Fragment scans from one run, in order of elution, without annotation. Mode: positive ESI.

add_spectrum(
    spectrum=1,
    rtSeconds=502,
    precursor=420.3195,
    m_z=[97.066, 119.077, 155.093, 171.132, 172.138, 191.178, 205.084, 363.368, 365.330, 367.286, 371.161, 405.345, 417.367, 420.316],
    ab=[17, 18, 16, 17, 18, 17, 20, 18, 25, 19, 17, 49, 30, 100]
)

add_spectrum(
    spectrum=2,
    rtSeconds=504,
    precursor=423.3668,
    m_z=[95.086, 105.068, 109.102, 121.102, 123.119, 135.118, 147.118, 203.179, 205.195, 217.192, 219.176, 337.105, 365.133, 423.361],
    ab=[14, 19, 30, 19, 14, 14, 14, 16, 31, 18, 16, 23, 13, 100]
)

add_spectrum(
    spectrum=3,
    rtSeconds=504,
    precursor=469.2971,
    m_z=[105.067, 127.079, 163.146, 195.211, 202.023, 204.902, 225.182, 233.240, 241.181, 249.179, 283.257, 322.099, 467.352, 469.292],
    ab=[7, 5, 6, 5, 5, 6, 5, 6, 6, 6, 6, 5, 11, 100]
)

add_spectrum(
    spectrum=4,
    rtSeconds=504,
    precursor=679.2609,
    m_z=[249.201, 255.175, 282.250, 337.104, 338.106, 339.104, 365.135, 366.142, 663.487, 675.453, 676.471, 676.598, 677.421, 677.467],
    ab=[4, 4, 4, 59, 8, 7, 100, 27, 4, 4, 7, 5, 6, 8]
)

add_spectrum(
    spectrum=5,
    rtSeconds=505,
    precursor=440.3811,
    m_z=[95.084, 97.064, 123.079, 141.090, 162.097, 179.105, 247.248, 265.254, 321.268, 405.335, 406.334, 422.365, 423.340, 425.368],
    ab=[13, 21, 19, 100, 12, 9, 11, 25, 9, 47, 12, 8, 12, 13]
)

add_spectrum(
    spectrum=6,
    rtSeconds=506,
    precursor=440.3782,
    m_z=[97.064, 123.080, 141.091, 142.093, 145.104, 159.097, 265.250, 266.255, 283.263, 378.881, 405.336, 406.338, 423.349, 424.336],
    ab=[10, 24, 100, 11, 3, 6, 11, 4, 3, 3, 18, 6, 12, 5]
)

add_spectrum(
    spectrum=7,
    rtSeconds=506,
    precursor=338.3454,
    m_z=[125.134, 138.136, 153.128, 156.134, 170.143, 184.178, 191.173, 199.159, 219.209, 303.304, 321.315, 322.317, 322.774, 338.340],
    ab=[18, 18, 18, 18, 22, 18, 18, 17, 17, 42, 55, 23, 19, 100]
)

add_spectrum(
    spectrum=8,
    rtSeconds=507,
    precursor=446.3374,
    m_z=[105.031, 119.083, 149.058, 163.096, 184.953, 210.989, 237.219, 267.232, 281.247, 289.207, 361.937, 407.212, 443.352, 446.331],
    ab=[18, 23, 39, 16, 14, 16, 13, 24, 50, 13, 17, 15, 19, 100]
)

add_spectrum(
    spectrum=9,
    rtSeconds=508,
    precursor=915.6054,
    m_z=[200.855, 434.925, 469.292, 470.294, 471.292, 472.293, 677.969, 789.983],
    ab=[2, 3, 100, 25, 5, 3, 6, 4]
)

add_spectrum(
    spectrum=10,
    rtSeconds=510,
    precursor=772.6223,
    m_z=[89.057, 318.164, 337.104, 338.103, 365.129, 429.086, 457.292, 458.297, 485.295, 535.425, 707.385, 757.590, 770.685, 772.613],
    ab=[7, 7, 54, 12, 8, 6, 43, 12, 8, 7, 6, 8, 7, 100]
)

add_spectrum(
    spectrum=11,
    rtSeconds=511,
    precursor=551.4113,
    m_z=[115.111, 117.092, 173.154, 272.190, 295.225, 539.909, 540.411, 540.918, 542.387, 542.896, 548.422, 548.929, 549.423, 551.405],
    ab=[29, 23, 28, 21, 19, 33, 70, 54, 55, 18, 51, 91, 15, 100]
)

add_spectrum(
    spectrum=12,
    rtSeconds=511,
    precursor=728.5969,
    m_z=[117.087, 222.137, 249.198, 337.110, 338.105, 341.344, 353.218, 365.125, 405.280, 592.390, 711.554, 712.562, 725.587, 728.591],
    ab=[13, 7, 7, 19, 12, 8, 9, 8, 6, 7, 18, 12, 7, 100]
)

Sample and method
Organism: Homo sapiens
MS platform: maXis
Preparation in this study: Skin swab extracts analysed by LC-MS/MS on a Bruker maXis qTOF; reference samples (standards, microbial cultures) run in the same way.
Study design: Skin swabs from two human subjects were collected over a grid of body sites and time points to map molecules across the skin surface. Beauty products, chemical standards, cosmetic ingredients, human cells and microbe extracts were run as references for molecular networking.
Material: skin swab
Data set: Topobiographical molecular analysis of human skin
